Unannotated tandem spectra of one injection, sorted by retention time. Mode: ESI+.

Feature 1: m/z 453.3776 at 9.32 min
135.1172:17 184.8919:20 241.1869:16 245.8412:22 259.1638:15 265.2014:16 299.1965:27 307.2206:16 355.2653:15 363.1795:15 370.1238:15 377.2637:24 391.2812:30 393.2250:28 403.2692:15 434.2625:18 451.1926:16 451.3035:100

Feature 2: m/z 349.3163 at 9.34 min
107.0843:25 143.0884:21 147.0763:23 147.1198:23 151.0800:25 175.1496:23 177.1381:21 185.1074:100 188.0967:22 194.1138:23 201.1244:36 224.1538:22 231.0881:20 259.1606:20 292.1791:23 317.7335:22 347.2191:33 347.2498:72

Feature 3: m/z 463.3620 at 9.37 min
105.0717:51 112.1208:54 133.9907:58 168.1037:53 203.1098:54 226.9475:81 229.1650:58 242.2832:48 318.2297:55 327.9288:53 334.3375:60 339.2911:100 344.2268:70 345.2505:71 393.2908:94 397.2417:99 419.2836:54 461.2557:54

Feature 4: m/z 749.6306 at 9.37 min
230.1631:8 262.9151:10 267.0968:9 276.1738:9 371.1997:11 377.2690:19 379.2900:9 385.1679:9 391.2797:18 403.1927:9 412.3091:9 440.3325:9 463.3023:11 709.3756:100 710.3850:65 711.3823:42 712.3838:24 747.5314:12

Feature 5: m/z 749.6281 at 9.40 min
154.1004:8 226.9521:7 285.2208:7 287.1597:8 329.2135:8 333.1704:8 363.2722:7 365.2698:7 377.2271:8 464.2087:7 465.3240:7 695.3519:9 709.3798:100 709.4695:8 710.3862:51 711.3760:21 712.3840:25 747.5240:19

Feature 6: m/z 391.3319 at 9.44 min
87.9569:8 135.1146:9 161.1320:8 165.0860:8 177.1642:8 184.8927:8 205.0512:10 224.1563:10 233.1845:14 264.1424:8 293.2083:14 331.1658:8 331.2614:100 332.2620:16 333.2775:12 349.2692:9 389.1909:12 389.2960:17

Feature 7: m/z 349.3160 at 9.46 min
95.0687:39 123.1145:45 163.1083:37 169.1035:39 182.1091:43 184.1170:34 191.1135:35 197.1564:33 220.1703:50 243.2177:43 261.2238:34 301.2126:57 303.2384:49 307.2654:50 320.2591:54 326.7424:38 336.7356:35 347.2542:100

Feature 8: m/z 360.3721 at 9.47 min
105.0685:100 122.0946:79 139.9376:31 149.0237:37 149.0420:28 158.9635:62 182.0144:27 207.1106:34 226.9492:46 267.2560:49 317.2045:33 321.2359:26 329.1765:31 329.2668:29 340.3453:29 344.2290:28 358.1517:29 358.2669:39

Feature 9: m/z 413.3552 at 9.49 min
111.0845:13 171.0914:10 180.1136:10 231.0304:10 299.2783:10 319.3062:10 323.1780:11 327.2231:12 342.2173:11 353.2511:11 355.2581:29 356.2673:14 363.1664:10 366.3053:10 368.7886:10 411.2262:100 411.2826:52 411.4894:11

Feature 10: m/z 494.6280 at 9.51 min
151.0995:55 163.0016:55 185.1095:53 191.0719:68 203.1254:63 207.0983:54 218.0119:58 226.9493:100 269.0224:52 288.9194:51 306.9485:55 340.2322:63 341.2576:52 349.2873:54 397.3215:59 430.9019:52 492.5128:78 492.5522:73

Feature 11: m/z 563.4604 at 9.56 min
226.9520:9 257.2468:14 275.1604:70 276.1638:13 277.1768:8 288.9353:7 294.9369:10 345.2377:8 346.2437:12 347.2502:10 362.9267:9 424.8917:9 436.2709:9 437.2381:8 515.3673:7 517.3863:100 518.3881:22 561.3723:8

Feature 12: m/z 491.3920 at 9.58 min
135.0975:23 171.1009:28 191.1097:23 221.1122:48 270.3108:29 284.1764:34 288.9229:53 293.2027:25 335.2255:25 358.1555:23 391.2433:100 392.2475:26 399.2867:32 447.3450:84 448.3479:39 488.3223:24 489.3179:44 489.3578:61

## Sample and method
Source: Cyanobacteria
MS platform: maXis
Preparation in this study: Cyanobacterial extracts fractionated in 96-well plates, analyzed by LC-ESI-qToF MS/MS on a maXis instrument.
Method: LC-ESI-qToF MS/MS, maXis
Study: Cyanobacteria
MassIVE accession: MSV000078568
